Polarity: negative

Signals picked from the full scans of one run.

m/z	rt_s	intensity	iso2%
453.063	207	3.8e1	-
538.205	207	2.5e1	-
857.144	207	8.1e0	-
208.039	207	4.3e1	-
784.155	208	2.9e1	-
611.156	208	1.2e1	-
103.924	209	1.0e1	-
901.271	209	1.1e1	-
609.119	210	8.2e0	-
373.050	210	4.8e0	-
162.986	210	7.1e0	-
134.866	211	5.1e0	-
137.010	211	4.5e1	-
429.140	212	3.2e1	-
523.074	212	2.4e1	-
173.869	212	5.1e0	-
624.145	213	4.3e1	-
138.059	213	9.1e0	-
386.126	213	1.2e1	-
452.046	213	1.1e1	-
680.235	213	1.0e1	-
372.047	214	3.2e1	-
552.144	215	3.5e1	-
523.082	215	3.0e1	-
785.141	215	1.2e1	-
306.085	215	8.1e0	-
103.921	216	1.1e1	-
609.154	217	3.0e1	-
388.087	217	5.1e0	-
463.053	218	1.8e1	-
206.978	219	1.8e1	-
606.964	219	3.0e0	-
358.025	219	9.1e0	-
146.935	219	9.1e0	-
495.110	219	4.1e0	-
132.869	220	6.7e0	-
343.070	221	1.2e1	-
503.165	221	1.1e1	-
183.018	222	1.3e1	-
162.980	222	7.9e0	-
372.041	222	2.3e1	-
116.930	223	2.8e1	-
102.950	223	1.9e1	-
554.041	224	3.0e1	-
743.221	224	2.9e1	-
1187.278	224	1.5e1	-
763.174	225	4.6e1	-
1134.310	225	4.2e1	-
938.072	225	1.5e1	-
882.127	225	1.5e1	-
116.927	225	2.1e1	-
555.053	225	1.1e1	-
162.986	225	7.1e0	-
359.010	226	2.0e1	-
917.242	226	1.1e1	-
113.024	226	9.9e0	-
101.028	226	9.1e0	-
327.132	228	3.7e1	-
847.119	228	1.1e1	-
846.131	229	2.2e1	-
449.063	229	1.5e1	-
389.128	229	3.2e1	-
897.105	229	1.3e1	-
836.190	230	1.3e1	-
116.931	230	4.4e1	-
385.584	230	3.7e1	-
1234.274	230	1.3e1	-
266.080	231	4.3e1	-
526.047	231	4.1e1	-
896.109	231	3.2e1	-
237.084	231	2.9e1	-
527.048	231	2.5e1	-
1206.282	231	2.3e1	-
511.987	231	2.3e1	-
492.112	231	4.3e1	-
400.103	231	4.1e1	-
502.069	231	3.4e1	-
969.093	231	1.8e1	-
487.048	231	1.7e1	-
510.988	231	1.4e1	-
193.053	232	2.4e1	-
646.979	232	2.0e1	-
567.074	233	2.1e1	-
162.985	234	7.1e0	-
486.127	235	3.7e1	-
487.121	235	2.1e1	-
713.125	235	2.1e1	-
226.878	235	1.4e1	-
547.034	235	3.5e1	-
627.949	235	2.8e1	-
751.017	235	2.5e1	-
538.054	235	1.2e1	-
740.251	235	7.1e0	-
483.063	236	4.6e1	-
1003.140	236	1.4e1	-
652.135	236	1.8e1	-
387.058	237	9.3e0	-
193.053	237	3.2e1	-
917.289	237	2.2e1	-
581.191	238	1.7e1	-
536.000	238	4.1e1	-
785.222	238	4.1e1	-
427.097	238	3.7e1	-
611.155	238	2.9e1	-
537.960	238	1.2e1	-
538.990	238	9.4e0	-
769.224	239	4.6e1	-
739.218	239	3.6e1	-
531.037	239	2.8e1	-
795.182	239	2.6e1	-
621.175	239	1.2e1	-
438.026	239	1.1e1	-
449.038	239	9.1e0	-
770.242	239	2.8e1	-
372.050	239	2.3e1	-
121.031	239	2.2e1	-
421.091	239	1.6e1	-
450.054	239	1.3e1	-
668.198	240	3.8e1	-
191.036	240	3.0e1	-
428.010	240	2.2e1	-
1255.353	240	2.1e1	-
209.049	241	3.2e1	-
161.047	242	4.2e1	-
423.165	242	2.6e1	-
101.024	242	1.5e1	-
725.203	242	6.1e0	-
163.044	242	5.1e0	-
492.112	242	3.4e1	-
501.161	242	1.6e1	-
483.082	242	6.7e0	-
975.382	243	3.7e1	-
146.942	243	1.1e1	-
973.355	243	2.7e1	-
879.334	244	4.4e1	-
102.951	244	1.7e1	-
478.092	244	1.3e1	-
509.065	244	1.2e1	-
519.186	245	4.6e1	-
118.995	245	7.0e0	-
450.056	245	5.1e0	-
193.056	246	4.6e1	-
100.931	246	6.0e0	-
247.066	246	1.2e1	-
103.922	246	1.1e1	-
739.197	246	8.1e0	-
403.170	247	1.5e1	-
683.267	248	3.2e1	-
149.065	248	7.1e0	-
1344.355	249	3.8e1	-
827.248	249	3.3e1	-
674.622	249	2.1e1	-
552.189	249	1.8e1	-
576.142	249	1.7e1	-
675.634	249	1.6e1	-
546.141	249	1.5e1	-
1004.378	249	9.1e0	-
455.107	249	9.1e0	-
1361.386	250	2.0e1	-
1298.368	250	1.2e1	-
1360.365	250	3.8e1	-
827.274	250	3.4e1	-
1395.285	250	2.1e1	-
421.988	250	9.7e0	-
112.985	250	6.1e0	-
370.083	251	3.8e1	-
660.146	251	3.6e1	-
145.937	251	5.5e0	-
163.042	252	2.6e1	-
581.184	252	2.4e1	-
351.163	252	1.4e1	-
137.011	253	4.4e1	-
447.056	253	3.0e1	-
507.168	253	2.8e1	-
115.005	253	1.8e1	-
102.952	253	1.9e1	-
668.192	253	1.1e1	-
134.988	254	1.1e1	-
748.260	254	9.1e0	-
633.279	254	7.1e0	-
778.264	255	1.4e1	-
103.921	255	1.1e1	-
753.226	255	1.0e1	-
656.153	256	1.2e1	-
467.019	256	3.7e1	-
385.115	256	3.4e1	-
477.068	256	1.8e1	-
195.075	256	1.3e1	-
262.079	257	3.9e1	-
916.298	257	3.8e1	-
696.156	257	3.7e1	-
160.043	257	2.7e1	-
1094.313	257	4.1e0	-
101.025	257	3.2e1	-
161.049	257	2.9e1	-
602.152	257	2.2e1	-
536.973	257	1.7e1	-
657.175	259	3.2e1	-
592.153	259	8.1e0	-
536.202	260	2.0e1	-
